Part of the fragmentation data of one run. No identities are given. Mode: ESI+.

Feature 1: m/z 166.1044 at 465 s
peak_list = [(84.0458,11),(123.0831,14),(124.0667,15),(124.0856,100),(125.0710,12),(125.0905,10),(139.0839,9)]

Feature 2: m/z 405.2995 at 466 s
peak_list = [(85.1023,8),(119.0929,10),(131.0826,8),(140.1182,8),(198.8796,10),(213.1567,14),(233.0438,8),(237.0597,8),(266.0456,24),(285.2069,11),(365.1968,7),(403.1731,10),(403.2086,8),(405.2988,100)]

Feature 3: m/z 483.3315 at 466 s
peak_list = [(85.1013,5),(89.0593,5),(109.0917,4),(149.1350,4),(303.7346,3),(313.2776,6),(349.9962,3),(416.2571,4),(425.3501,3),(437.3579,4),(441.3213,4),(480.3611,4),(481.3476,100),(483.3336,49)]

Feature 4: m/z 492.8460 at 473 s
peak_list = [(85.0984,5),(89.0589,13),(95.0842,8),(97.0889,4),(109.1053,7),(133.0840,19),(164.0986,4),(177.1095,8),(221.1333,6),(243.1521,3),(251.9067,4),(309.1945,4),(311.2945,100),(312.2972,10)]

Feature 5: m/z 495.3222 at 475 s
peak_list = [(81.0695,1),(89.0600,2),(131.0757,1),(133.0838,5),(177.1126,4),(221.1455,1),(232.1339,1),(267.2687,2),(311.2956,25),(312.2969,5),(480.0214,1),(484.3379,2),(493.3503,2),(495.3229,100)]

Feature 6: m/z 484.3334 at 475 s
peak_list = [(89.0593,9),(97.1026,6),(123.1173,5),(133.0879,11),(144.0720,6),(166.0910,9),(177.1100,5),(185.1445,5),(188.1059,7),(311.2307,5),(311.2934,100),(312.2982,18),(421.2665,6),(481.3456,7)]

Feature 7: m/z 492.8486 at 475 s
peak_list = [(89.0581,14),(95.0832,16),(131.0677,11),(133.0824,28),(177.1064,17),(193.0722,10),(256.1748,11),(267.2780,13),(311.2952,100),(312.2918,17),(344.2436,11),(361.9338,11),(450.3790,14),(481.4369,13)]

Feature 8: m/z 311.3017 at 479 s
peak_list = [(82.0640,69),(179.1048,69),(227.1311,100),(270.2821,77),(275.1436,96),(295.1947,77)]

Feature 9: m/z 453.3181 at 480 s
peak_list = [(89.0582,11),(115.0686,8),(116.9953,8),(133.0860,8),(173.1209,5),(185.0874,10),(187.0332,8),(188.0927,5),(205.9449,7),(367.3336,7),(411.3054,6),(451.4208,7),(453.3165,100)]

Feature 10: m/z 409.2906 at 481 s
peak_list = [(122.0185,6),(129.0531,5),(267.2773,5),(281.1965,4),(311.2826,6),(352.4147,11),(407.2721,4),(407.3187,5),(409.2940,100)]

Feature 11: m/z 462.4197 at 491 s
peak_list = [(90.9792,7),(97.1028,4),(98.9815,5),(124.0895,5),(133.0866,5),(134.0874,5),(165.0530,5),(224.0639,5),(225.0488,10),(311.2951,100),(372.1192,5),(382.7484,4),(417.3843,5),(444.3882,5)]

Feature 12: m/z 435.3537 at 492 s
peak_list = [(81.0690,5),(98.9827,100),(99.0791,6),(100.9852,4),(116.9955,10),(220.1440,4),(225.1710,4),(281.0963,4),(311.2991,9),(312.3001,7),(373.2518,6),(389.1111,5),(432.3820,5),(433.2973,9)]

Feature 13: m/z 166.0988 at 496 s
peak_list = [(106.9024,3),(107.0586,5),(121.0312,5),(124.0882,26),(125.0670,5),(166.0978,100)]

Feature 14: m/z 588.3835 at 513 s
peak_list = [(165.1235,11),(173.1293,10),(227.1984,100),(228.2017,12),(242.2187,13),(264.2802,12),(310.3025,11),(331.2489,11),(370.9091,12),(385.1724,9),(546.4498,10),(551.5232,10),(586.4136,21),(588.3885,64)]

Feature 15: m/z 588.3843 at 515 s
peak_list = [(101.0687,17),(101.1016,23),(117.0907,31),(137.1074,10),(149.1334,9),(175.1382,11),(217.8626,14),(225.1550,14),(227.2022,26),(261.7755,16),(488.3002,15),(510.4069,9),(585.4605,18),(588.3859,100)]

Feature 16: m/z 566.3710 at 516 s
peak_list = [(96.0898,8),(123.1166,7),(227.2014,32),(228.2029,11),(282.2741,15),(283.2690,14),(299.3048,9),(310.3108,23),(328.3477,8),(385.3053,7),(433.2062,9),(563.3704,11),(564.3901,10),(566.3742,100)]

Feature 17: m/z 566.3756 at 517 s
peak_list = [(81.0682,6),(129.0901,6),(227.2006,24),(263.2368,5),(265.2535,8),(282.2239,6),(282.2802,12),(283.2711,5),(309.2799,9),(310.3046,11),(453.9207,6),(527.4794,6),(564.4016,13),(566.3717,100)]

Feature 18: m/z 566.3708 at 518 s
peak_list = [(127.1162,7),(199.1686,6),(227.1989,14),(261.1682,5),(263.2495,5),(282.2756,10),(310.2916,8),(311.3078,7),(550.3809,5),(554.7935,5),(563.3757,13),(563.5153,7),(564.3798,16),(566.3717,100)]

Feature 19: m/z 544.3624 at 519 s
peak_list = [(95.0873,9),(99.0799,10),(175.1325,28),(215.1421,10),(227.1787,15),(227.1988,14),(244.1651,11),(255.1582,10),(259.1618,12),(291.2157,12),(334.1813,13),(409.2579,10),(542.4296,15),(544.3568,100)]

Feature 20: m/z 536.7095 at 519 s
peak_list = [(87.0413,16),(117.0899,14),(173.1194,10),(175.1388,16),(186.1234,21),(215.1400,13),(233.1762,15),(281.2737,22),(281.2961,14),(282.2798,100),(291.2120,10),(363.1648,13),(429.2765,11),(534.4739,12)]

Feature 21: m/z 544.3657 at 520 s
peak_list = [(77.0517,14),(117.0889,16),(137.0959,8),(139.0387,11),(191.1788,10),(199.1642,9),(203.1232,11),(227.1940,9),(228.2139,9),(233.1818,9),(273.1803,8),(390.2462,11),(495.8465,8),(544.3612,100)]

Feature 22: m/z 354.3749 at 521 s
peak_list = [(84.0922,11),(112.0500,6),(170.1523,6),(284.2979,22),(285.2754,10),(312.3300,5),(354.3770,100)]

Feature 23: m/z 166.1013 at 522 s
peak_list = [(84.0433,11),(121.0994,5),(123.0865,3),(124.0581,5),(124.0875,100),(125.0895,6),(142.9690,5)]

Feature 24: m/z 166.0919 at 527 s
peak_list = [(84.0410,13),(124.0855,100),(125.0723,23),(125.0894,14),(148.0836,8),(150.0717,13)]

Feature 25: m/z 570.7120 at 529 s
peak_list = [(117.0900,21),(130.0851,22),(135.0175,25),(138.1007,19),(159.0806,18),(237.0560,22),(251.0995,25),(303.6989,27),(311.2869,30),(313.1981,22),(371.2338,25),(505.3379,19),(568.5609,23),(570.7137,100)]

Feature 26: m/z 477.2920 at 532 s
peak_list = [(98.9831,100),(116.9957,19),(117.0856,7),(153.9972,8),(183.1683,7),(253.0402,14),(267.1728,15),(309.1057,8),(365.1723,27),(366.1900,9),(421.2302,8),(435.3757,15),(474.3120,18),(475.2842,16)]

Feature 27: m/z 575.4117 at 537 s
peak_list = [(81.0309,27),(117.0900,100),(146.1118,15),(157.1026,13),(175.1360,32),(176.1400,17),(186.1219,23),(196.1357,9),(215.1435,22),(233.1734,10),(273.1886,10),(277.2204,10),(291.2130,12),(575.4175,24)]

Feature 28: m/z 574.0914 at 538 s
peak_list = [(99.0793,28),(101.0929,14),(115.0737,16),(117.0924,100),(135.0993,21),(175.1309,39),(176.1363,21),(186.1270,16),(233.1736,52),(240.8407,16),(244.1699,14),(262.1949,16),(302.2234,16),(571.4252,14)]

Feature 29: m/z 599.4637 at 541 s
peak_list = [(89.0564,20),(166.0990,46),(169.0761,21),(186.1209,19),(227.1996,23),(255.2349,25),(275.2487,20),(291.2203,21),(317.1282,26),(324.2143,20),(557.2613,20),(596.4233,28),(597.4385,52),(599.4584,100)]

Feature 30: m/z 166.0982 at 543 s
peak_list = [(83.0623,7),(121.0852,3),(124.0871,62),(125.0740,3),(125.0896,8),(166.0990,100)]

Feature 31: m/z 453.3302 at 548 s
peak_list = [(98.9842,8),(133.0444,5),(154.0523,4),(186.9784,4),(187.0350,35),(188.0429,4),(284.8120,9),(291.2093,4),(302.8356,3),(350.3232,4),(433.1881,4),(451.1804,6),(451.4438,4),(453.3319,100)]

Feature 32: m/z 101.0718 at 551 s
peak_list = [(100.0596,6),(100.0753,5),(101.0697,100),(101.0985,5)]

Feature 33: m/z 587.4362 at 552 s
peak_list = [(80.9516,23),(99.0815,43),(108.0832,33),(116.0780,24),(117.0891,100),(133.0824,21),(137.1088,26),(175.1324,94),(204.1582,19),(233.1764,54),(397.3426,19),(445.2661,18),(566.8929,18),(584.4514,45)]

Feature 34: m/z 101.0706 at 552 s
peak_list = [(100.0740,30),(100.1147,6),(101.0706,100),(101.1043,6)]

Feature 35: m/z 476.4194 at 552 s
peak_list = [(98.9833,100),(137.0561,12),(167.0692,25),(179.1058,13),(207.1063,13),(267.1706,15),(283.2717,11),(431.3481,78),(432.3561,39),(433.3606,16),(473.3106,12),(474.2715,11),(474.3495,10),(476.4226,11)]

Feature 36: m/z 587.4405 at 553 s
peak_list = [(79.0646,21),(117.0907,100),(146.1131,18),(153.1452,20),(166.1258,40),(169.1293,19),(175.1329,78),(227.1107,18),(233.1310,21),(233.1715,42),(240.9254,20),(248.8505,18),(297.1767,20),(309.0245,18)]

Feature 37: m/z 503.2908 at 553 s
peak_list = [(117.0905,43),(120.0796,57),(139.0721,41),(162.8884,47),(162.9120,41),(183.0650,40),(191.1650,38),(335.1327,55),(385.1614,41),(401.2462,53),(457.2824,100),(461.4667,45),(469.3423,66),(496.7453,40)]

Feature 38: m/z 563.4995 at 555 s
peak_list = [(147.1223,5),(281.2978,12),(282.2499,10),(282.2806,100),(283.2842,15),(299.3092,17),(301.3089,5),(309.3273,9),(310.3093,81),(311.3148,22),(327.3380,23),(328.3405,4),(515.3154,5),(561.3286,16)]

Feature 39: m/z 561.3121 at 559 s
peak_list = [(124.0902,29),(125.0826,14),(245.2301,10),(267.2836,11),(281.2983,22),(282.2779,100),(285.1746,10),(294.2149,10),(310.3114,57),(327.3395,13),(515.3098,11),(516.3368,12),(559.3841,78),(559.5159,42)]

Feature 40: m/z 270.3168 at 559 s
peak_list = [(84.0452,8),(85.1012,8),(102.0728,7),(107.0533,7),(125.1282,5),(152.0098,7),(229.9826,6),(230.1431,14),(249.2385,6),(270.3130,100)]

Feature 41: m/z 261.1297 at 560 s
peak_list = [(135.0603,7),(136.0866,11),(218.1398,7),(233.1939,11),(243.1725,5),(244.0913,7),(261.1303,100)]

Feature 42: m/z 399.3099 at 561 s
peak_list = [(135.1162,6),(143.9813,12),(177.0891,7),(184.8842,11),(257.0998,6),(271.1236,13),(273.9201,5),(302.8184,7),(309.3029,6),(319.2969,6),(327.2553,8),(338.1819,5),(397.2785,6),(399.3068,100)]

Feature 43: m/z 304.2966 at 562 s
peak_list = [(80.9471,54),(132.0153,34),(136.0908,66),(186.0619,30),(190.0213,57),(212.2355,32),(244.0467,41),(266.9833,41),(284.8122,30),(302.2585,29),(302.3160,38),(302.7421,41),(304.2955,100)]

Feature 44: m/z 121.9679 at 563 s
peak_list = [(83.0554,7),(121.9646,100)]

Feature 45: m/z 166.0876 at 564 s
peak_list = [(84.0430,17),(84.0800,4),(85.0466,4),(109.1001,4),(122.0811,5),(123.0754,3),(124.0857,100),(125.0710,10),(125.0887,3),(148.0582,4),(148.0891,8),(149.0660,5)]

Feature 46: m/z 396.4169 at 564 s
peak_list = [(102.0923,8),(123.0496,8),(158.9633,6),(228.1958,6),(231.1198,6),(251.1329,8),(256.2626,14),(272.1314,11),(275.1099,6),(284.8082,6),(354.2117,7),(359.2225,6),(370.2399,6),(396.4185,100)]

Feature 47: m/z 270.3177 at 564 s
peak_list = [(99.1194,5),(105.0666,4),(184.0839,3),(200.1204,6),(230.1452,4),(240.2659,5),(270.3168,100)]

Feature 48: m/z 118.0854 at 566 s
peak_list = [(117.0984,5),(117.8786,8),(118.0634,15),(118.0860,100)]

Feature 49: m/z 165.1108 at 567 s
peak_list = [(83.0627,11),(107.0613,6),(120.0814,6),(123.0841,8),(124.0842,100),(125.0738,5),(142.9697,10),(147.9359,8),(148.0856,31),(150.0992,6),(165.1121,68)]

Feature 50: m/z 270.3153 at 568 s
peak_list = [(109.0975,6),(122.0256,4),(135.1096,5),(201.1264,5),(230.1372,14),(254.9867,5),(270.3123,100)]

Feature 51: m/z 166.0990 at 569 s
peak_list = [(83.0601,5),(106.9075,1),(108.0460,2),(123.0807,2),(124.0092,2),(124.0868,51),(125.0697,6),(125.0875,6),(125.1102,1),(148.0833,3),(150.0816,1),(166.0969,100)]

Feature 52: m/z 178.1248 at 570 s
peak_list = [(91.0554,7),(94.0657,11),(119.0465,10),(123.0905,9),(135.0892,9),(137.1081,7),(161.1066,5),(178.1232,100)]

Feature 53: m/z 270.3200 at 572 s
peak_list = [(85.1001,73),(147.0169,100),(172.0885,100),(211.0372,90),(212.1082,77),(226.2511,60),(227.2445,57),(230.1210,77),(230.1427,93),(253.1408,80),(268.2623,87)]

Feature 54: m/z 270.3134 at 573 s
peak_list = [(82.0048,8),(99.1124,7),(148.0839,4),(149.0732,5),(169.2006,5),(223.1110,6),(230.1383,19),(254.2490,4),(268.1646,6),(270.3157,100)]

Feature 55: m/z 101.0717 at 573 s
peak_list = [(100.0773,11),(101.0708,100)]

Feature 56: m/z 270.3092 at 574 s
peak_list = [(85.1003,92),(101.0730,72),(113.0980,64),(121.0755,83),(122.0688,61),(141.1661,86),(148.0833,72),(149.0457,44),(152.0120,100),(176.1143,92),(177.1635,50),(212.1079,58),(254.2491,58)]

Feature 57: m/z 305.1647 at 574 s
peak_list = [(104.9975,84),(151.0101,61),(163.9078,50),(212.2410,58),(303.1387,100),(303.1712,66)]

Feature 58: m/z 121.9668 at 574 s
peak_list = [(81.0408,6),(82.0635,5),(95.0604,5),(103.9583,5),(121.9648,100)]

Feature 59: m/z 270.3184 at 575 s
peak_list = [(85.0996,13),(99.1135,4),(137.1311,3),(167.1530,8),(171.0846,4),(225.1358,3),(232.1104,3),(254.2477,5),(270.3167,100)]

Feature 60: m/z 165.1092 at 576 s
peak_list = [(90.9758,5),(123.0776,4),(124.0865,100),(125.0914,14),(131.0740,6),(148.0877,21)]

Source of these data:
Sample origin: Homo sapiens
MS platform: maXis impact HD
Method: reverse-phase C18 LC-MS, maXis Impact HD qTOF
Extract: 90% ethanol-water
Material: stool (fecal swab)
Title: American Gut Phase 1 - Metabolomics
Keywords: human, stool, fecal, metabolome
Repository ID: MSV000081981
